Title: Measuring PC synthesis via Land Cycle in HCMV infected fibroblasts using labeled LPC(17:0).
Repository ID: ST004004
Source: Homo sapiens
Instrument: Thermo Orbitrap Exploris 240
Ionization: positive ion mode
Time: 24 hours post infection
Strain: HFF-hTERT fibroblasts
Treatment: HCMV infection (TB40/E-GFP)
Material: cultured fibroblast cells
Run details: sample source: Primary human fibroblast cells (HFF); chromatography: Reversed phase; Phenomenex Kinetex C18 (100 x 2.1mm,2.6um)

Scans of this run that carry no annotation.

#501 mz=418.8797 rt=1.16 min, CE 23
63.006/17
81.006/17
202.089/30
228.963/100
357.763/17
369.820/17

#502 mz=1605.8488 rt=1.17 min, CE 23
177.881/56
191.738/64
194.569/57
197.904/55
200.448/64
202.089/100
205.651/53
211.285/66
262.223/64
404.682/66
543.968/69
579.370/56
712.814/68
776.070/61
917.654/70
1032.283/60
1319.743/60

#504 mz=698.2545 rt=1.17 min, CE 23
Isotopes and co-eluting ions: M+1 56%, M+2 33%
228.968/100
233.126/66
235.261/60
247.860/71
250.052/61
295.104/91
627.270/69
660.760/65
665.016/85

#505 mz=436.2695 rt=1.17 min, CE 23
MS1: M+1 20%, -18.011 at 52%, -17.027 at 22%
74.995/67
84.013/63
148.843/58
153.063/55
164.163/56
220.001/67
228.969/100
267.744/74
321.009/65

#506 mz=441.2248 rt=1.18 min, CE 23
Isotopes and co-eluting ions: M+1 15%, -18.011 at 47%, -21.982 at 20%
280.347/4
296.083/4
398.390/4
441.225/100

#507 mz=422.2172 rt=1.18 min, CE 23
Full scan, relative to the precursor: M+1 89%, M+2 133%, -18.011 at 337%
88.978/84
118.851/71
228.972/100
244.960/62

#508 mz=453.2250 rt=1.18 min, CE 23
50.023/19
63.967/20
181.088/19
225.241/20
243.104/25
326.159/25
410.992/18
453.224/100

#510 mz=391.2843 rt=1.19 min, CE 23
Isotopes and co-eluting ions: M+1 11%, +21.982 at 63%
119.902/47
202.066/100
290.310/45
329.332/42

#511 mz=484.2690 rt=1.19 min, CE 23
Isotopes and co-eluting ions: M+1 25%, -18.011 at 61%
57.062/20
76.968/21
77.927/18
87.048/19
171.938/19
175.107/25
202.089/37
232.785/21
373.273/20
484.275/100

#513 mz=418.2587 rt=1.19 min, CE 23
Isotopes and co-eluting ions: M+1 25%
92.946/67
115.847/68
180.960/77
194.070/67
216.914/72
228.966/100
238.149/76
370.010/72

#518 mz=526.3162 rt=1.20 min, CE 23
165.947/42
172.037/42
172.105/43
217.987/47
228.967/100

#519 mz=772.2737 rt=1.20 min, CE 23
97.048/62
158.043/53
162.965/54
202.089/100
222.880/57
239.017/56
284.809/56
515.983/58

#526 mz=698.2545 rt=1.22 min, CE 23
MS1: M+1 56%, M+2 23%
132.122/84
143.108/83
224.864/79
243.280/83
281.993/100
414.086/90
491.432/99
542.620/87

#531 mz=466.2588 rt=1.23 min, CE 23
55.015/78
72.062/67
78.944/67
100.904/68
193.109/71
215.259/100
222.897/79

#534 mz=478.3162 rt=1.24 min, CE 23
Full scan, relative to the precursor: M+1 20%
54.909/73
61.028/82
84.971/84
114.945/74
178.930/68
180.801/65
184.088/69
202.089/100
228.966/98

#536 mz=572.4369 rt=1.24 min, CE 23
104.102/24
131.071/22
150.816/21
151.842/21
228.971/100
348.870/23
515.907/24
545.533/31

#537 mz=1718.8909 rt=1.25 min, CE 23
150.474/67
170.818/49
186.721/64
201.740/59
202.089/100
220.766/58
228.962/71
293.984/50
362.337/64
419.728/56
610.464/66
623.877/66
639.195/62
722.818/66
1136.371/61
1137.873/58

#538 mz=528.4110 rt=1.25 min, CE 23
85.871/81
106.849/85
179.877/100
278.700/92
322.981/87
376.670/98

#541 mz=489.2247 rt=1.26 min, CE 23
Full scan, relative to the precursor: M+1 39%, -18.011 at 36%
61.046/5
156.169/6
204.151/4
217.767/4
304.687/6
406.714/5
489.226/100

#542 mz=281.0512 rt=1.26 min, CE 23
146.011/30
201.062/26
259.780/30
281.051/100

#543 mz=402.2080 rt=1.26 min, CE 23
63.022/50
74.014/54
202.089/100
372.209/62
379.924/59

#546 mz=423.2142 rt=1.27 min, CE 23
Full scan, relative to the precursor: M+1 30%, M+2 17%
87.107/7
118.110/6
204.123/6
217.839/6
262.942/6
327.375/6
330.400/5
380.155/6
423.214/100

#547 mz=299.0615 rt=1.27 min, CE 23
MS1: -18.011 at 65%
59.888/67
197.194/65
225.127/99
228.962/100
299.061/87

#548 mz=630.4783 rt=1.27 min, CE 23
66.903/55
72.105/51
101.968/53
123.934/56
202.089/83
219.849/63
226.090/51
228.966/100
271.110/48
443.653/48
624.372/48

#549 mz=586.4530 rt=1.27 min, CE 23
77.967/35
89.060/43
163.196/37
188.928/37
202.089/63
222.841/39
228.963/100
235.003/40
391.829/40

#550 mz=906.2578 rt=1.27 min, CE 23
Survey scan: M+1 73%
157.191/21
202.078/100
261.744/21
356.074/26
429.088/33

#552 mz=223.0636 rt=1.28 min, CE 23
87.975/14
96.073/14
136.829/18
168.082/13
187.178/16
202.078/96
223.064/100

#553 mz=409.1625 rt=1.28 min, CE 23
51.938/17
67.007/21
69.915/17
124.022/17
181.111/21
202.078/100
228.965/44
267.306/18
313.281/18
318.791/26
359.901/22
409.163/62

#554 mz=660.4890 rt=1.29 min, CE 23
78.040/21
88.978/26
108.090/23
202.078/100
392.023/23
586.587/23
618.972/24
624.386/30

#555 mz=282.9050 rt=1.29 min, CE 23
61.886/15
136.117/15
202.078/100
256.948/16

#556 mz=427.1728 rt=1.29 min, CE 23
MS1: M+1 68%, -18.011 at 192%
168.119/21
202.078/100
291.950/18
373.365/18
427.175/95

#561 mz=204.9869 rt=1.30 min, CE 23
88.978/17
109.106/12
202.078/54
203.082/11
204.987/100

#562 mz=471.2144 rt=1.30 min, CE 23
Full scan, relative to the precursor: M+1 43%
111.998/13
142.181/12
175.810/12
197.863/13
202.078/77
265.828/12
302.061/11
471.214/100

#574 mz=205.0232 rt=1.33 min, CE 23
88.978/17
89.003/12
111.031/10
165.022/10
168.080/12
202.089/21
205.023/100

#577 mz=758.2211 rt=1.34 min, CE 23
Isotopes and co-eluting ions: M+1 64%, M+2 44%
107.967/7
116.064/5
149.045/15
167.056/7
221.084/26
225.044/15
228.970/8
239.095/13
281.051/42
295.102/11
299.062/100
341.018/18
355.070/41
359.028/33
415.036/43
429.088/67
503.107/58
728.587/6

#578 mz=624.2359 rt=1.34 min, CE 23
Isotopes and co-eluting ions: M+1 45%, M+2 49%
75.885/35
228.966/100
350.006/37
500.299/33
569.989/38
578.768/38
609.551/33

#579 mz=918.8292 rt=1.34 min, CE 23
107.967/27
118.007/23
202.089/40
228.956/40
228.971/100
475.086/21
478.108/21
913.534/20

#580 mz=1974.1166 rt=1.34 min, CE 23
177.713/74
191.295/83
195.625/77
226.929/81
240.019/77
632.813/84
1038.025/100

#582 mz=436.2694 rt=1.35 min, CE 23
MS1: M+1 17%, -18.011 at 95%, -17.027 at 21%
50.978/70
127.957/72
228.968/100
366.074/74

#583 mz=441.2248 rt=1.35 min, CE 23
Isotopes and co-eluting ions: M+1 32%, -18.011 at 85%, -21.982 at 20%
50.929/4
148.872/4
179.873/3
190.848/3
202.089/7
228.963/7
347.740/4
408.733/4
441.224/100

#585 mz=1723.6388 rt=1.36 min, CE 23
154.138/78
168.425/90
172.881/83
194.638/88
210.909/99
247.582/78
251.145/86
258.754/96
277.107/93
284.321/89
535.281/88
556.888/88
644.644/87
904.235/98
992.954/100
1113.631/81

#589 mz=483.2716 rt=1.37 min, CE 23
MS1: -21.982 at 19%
53.416/63
57.435/65
60.359/51
60.527/54
76.140/60
85.520/57
89.143/51
115.238/49
115.566/58
116.622/67
119.269/49
120.348/61
159.126/54
202.089/100
238.532/57

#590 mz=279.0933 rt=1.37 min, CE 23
183.889/4
202.089/8
204.816/4
228.971/4
232.778/4
279.093/100

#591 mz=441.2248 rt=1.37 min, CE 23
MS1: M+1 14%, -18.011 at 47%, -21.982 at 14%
51.253/18
55.490/15
67.720/18
78.418/18
127.519/19
145.530/17
157.612/18
174.311/19
201.397/26
228.970/100
321.624/17
390.439/18

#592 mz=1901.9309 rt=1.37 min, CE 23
191.400/56
202.089/100
211.982/54
338.808/52
388.063/58
624.772/57
982.284/58
1245.245/61
1470.648/58
1525.137/61
1563.898/61
1682.028/61

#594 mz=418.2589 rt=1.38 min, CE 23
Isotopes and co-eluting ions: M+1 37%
88.966/93
118.916/100
138.873/88
138.880/84
219.256/82

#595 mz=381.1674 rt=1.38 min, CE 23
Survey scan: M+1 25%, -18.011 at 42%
103.893/6
103.964/5
202.066/11
202.089/11
381.167/100

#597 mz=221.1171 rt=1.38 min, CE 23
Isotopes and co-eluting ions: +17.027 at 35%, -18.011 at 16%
73.026/4
78.934/4
83.096/5
114.862/4
154.183/4
221.117/100

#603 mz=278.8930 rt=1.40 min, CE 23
52.772/81
80.948/100
82.305/79
89.550/77
135.673/86
138.380/80
275.524/89

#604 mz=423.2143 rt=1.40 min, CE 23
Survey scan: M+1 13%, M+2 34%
77.023/53
80.948/97
99.892/58
139.020/64
202.089/100
308.763/70
340.974/56

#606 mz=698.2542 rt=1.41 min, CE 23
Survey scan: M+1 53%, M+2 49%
147.903/68
239.095/85
282.177/82
295.103/100
333.078/77
386.748/83
403.403/78
521.861/71
555.492/92

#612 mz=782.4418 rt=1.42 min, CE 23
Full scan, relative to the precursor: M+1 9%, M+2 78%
198.862/11
254.823/16
256.821/25
258.818/11
314.779/20
372.738/32
374.735/24
428.700/16
430.697/84
432.693/100
434.691/27
488.655/47
490.652/73
546.614/27
548.611/85
550.608/43
606.569/27
608.566/30

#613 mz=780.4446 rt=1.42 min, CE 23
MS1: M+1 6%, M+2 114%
254.824/24
256.821/22
312.783/13
314.779/14
370.741/16
372.738/35
374.734/11
428.700/34
430.696/100
432.693/55
486.659/16
488.655/64
490.652/52
546.614/61
548.611/54
604.572/21
606.569/33
664.528/11

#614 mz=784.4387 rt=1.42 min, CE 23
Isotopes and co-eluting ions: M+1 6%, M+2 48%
256.821/27
258.817/15
314.779/12
316.776/13
372.738/21
374.735/26
376.732/13
430.696/43
432.693/100
434.690/64
436.686/10
488.655/18
490.652/58
548.610/44
550.608/61
552.605/23
608.565/30
610.563/17

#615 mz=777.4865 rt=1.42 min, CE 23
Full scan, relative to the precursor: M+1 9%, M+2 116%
111.942/21
124.980/21
228.969/35
254.824/27
256.821/22
312.782/29
370.743/32
372.739/36
428.700/81
430.697/86
434.287/23
486.658/39
488.655/43
499.474/19
544.615/24
546.615/100
604.572/40

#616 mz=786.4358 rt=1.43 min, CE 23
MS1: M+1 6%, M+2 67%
256.821/27
258.818/26
314.779/13
316.777/18
374.735/37
376.733/29
430.697/14
432.694/90
434.691/100
436.688/49
490.652/44
548.610/19
550.608/72
552.605/70
554.600/14
608.566/17
610.563/41
612.561/16

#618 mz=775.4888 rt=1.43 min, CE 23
228.963/100
242.925/45
277.219/42
295.952/41
300.239/47
428.700/69
486.663/56
572.959/43
616.971/45
617.268/43

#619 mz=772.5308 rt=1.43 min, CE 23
158.951/44
202.089/87
228.965/100
239.097/42
363.994/40
424.681/61

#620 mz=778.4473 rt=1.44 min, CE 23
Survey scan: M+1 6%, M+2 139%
196.866/13
254.824/37
256.821/17
312.782/21
314.779/18
370.741/25
372.738/26
426.677/5
428.699/91
430.661/6
430.697/100
486.659/50
488.655/82
544.618/40
546.614/86
602.575/13
604.572/41
662.530/9

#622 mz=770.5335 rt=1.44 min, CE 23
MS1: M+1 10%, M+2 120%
82.888/52
133.972/49
147.113/59
189.825/70
202.089/100
423.462/56
442.439/58
457.489/56

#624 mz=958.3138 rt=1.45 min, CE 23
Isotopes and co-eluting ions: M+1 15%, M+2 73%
228.968/19
430.696/29
432.693/34
434.692/19
488.655/19
490.652/33
546.616/33
548.611/76
550.608/67
606.569/32
608.567/49
664.528/66
666.525/100
668.521/39
724.483/19
780.445/18
782.441/45
784.437/38

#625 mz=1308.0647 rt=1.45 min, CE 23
664.528/4
666.524/3
668.519/3
778.447/15
780.443/62
782.440/100
784.438/63
786.434/14
954.316/3
956.314/10
958.314/13
960.313/6
1014.273/3
1016.270/4

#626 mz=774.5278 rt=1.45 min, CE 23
164.067/31
202.089/62
228.972/85
346.080/29
360.784/32
422.687/30
424.680/100
476.365/31
540.596/44

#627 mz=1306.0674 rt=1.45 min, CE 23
228.965/3
662.531/3
664.529/5
666.524/3
722.487/3
724.483/2
776.454/5
778.447/40
780.444/100
782.441/97
784.438/27
786.437/5
788.434/3
954.319/8
956.318/19
958.311/10
1012.274/3
1014.278/4

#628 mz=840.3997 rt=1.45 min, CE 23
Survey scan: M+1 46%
138.906/27
196.865/30
202.089/24
254.824/28
256.822/39
258.818/26
372.737/24
430.697/41
432.694/46
488.659/24
490.652/48
548.610/46
550.607/32
666.527/27
771.673/20
780.441/69
782.439/100
784.441/54

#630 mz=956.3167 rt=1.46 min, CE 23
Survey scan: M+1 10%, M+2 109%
228.962/22
430.696/49
432.692/29
488.656/40
490.651/37
546.614/66
548.611/85
550.609/30
604.573/38
606.569/65
608.566/34
662.532/56
664.528/100
666.524/62
722.484/23
724.483/25
780.443/29
782.441/40

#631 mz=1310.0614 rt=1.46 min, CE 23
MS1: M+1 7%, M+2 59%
228.961/2
664.528/4
666.524/5
668.522/4
724.482/2
778.448/8
780.444/37
782.441/89
784.438/100
786.435/48
788.434/8
956.321/5
958.315/13
960.312/15
962.306/5
1016.274/4
1018.274/5

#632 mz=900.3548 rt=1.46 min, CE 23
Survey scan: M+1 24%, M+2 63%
202.089/32
228.962/28
256.821/21
372.738/19
430.696/29
432.694/54
490.651/70
546.614/20
548.611/100
550.607/93
606.570/34
608.565/49
664.526/30
666.523/45
668.523/34
780.445/36
782.441/35
784.438/39

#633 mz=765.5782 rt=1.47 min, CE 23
152.906/58
167.070/46
202.089/100
244.982/44
259.990/48
282.807/56
421.963/47
429.932/53
569.290/52
753.035/54

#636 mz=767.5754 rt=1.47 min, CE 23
161.016/58
202.089/100
218.978/63
228.971/72
266.950/53
343.422/54
344.659/52
365.264/52
412.694/57
684.254/56

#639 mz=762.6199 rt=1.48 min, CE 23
85.908/71
228.971/100
300.059/81
566.340/66
754.078/72

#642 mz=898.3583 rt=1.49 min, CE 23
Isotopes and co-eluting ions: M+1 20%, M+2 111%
202.089/27
228.962/49
254.824/29
256.821/32
430.697/39
432.694/60
488.656/32
490.655/48
546.615/63
548.612/100
550.609/33
604.571/19
606.569/52
608.569/19
664.527/27
666.526/34
780.444/40
782.440/47

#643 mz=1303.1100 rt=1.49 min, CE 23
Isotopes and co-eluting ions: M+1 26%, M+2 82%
228.959/4
228.971/5
662.532/4
666.525/6
722.482/4
776.446/10
778.446/47
780.444/100
782.440/83
784.436/51
786.435/12
790.423/4
954.318/11
956.319/15
958.315/17
960.304/4
1014.275/5
1016.273/4

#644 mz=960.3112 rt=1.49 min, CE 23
430.696/24
432.692/55
434.693/37
490.651/45
492.652/37
548.611/80
550.608/100
552.603/51
606.570/31
608.567/51
610.563/32
664.527/25
666.523/86
668.522/93
670.519/27
726.481/31
784.441/30
786.434/26
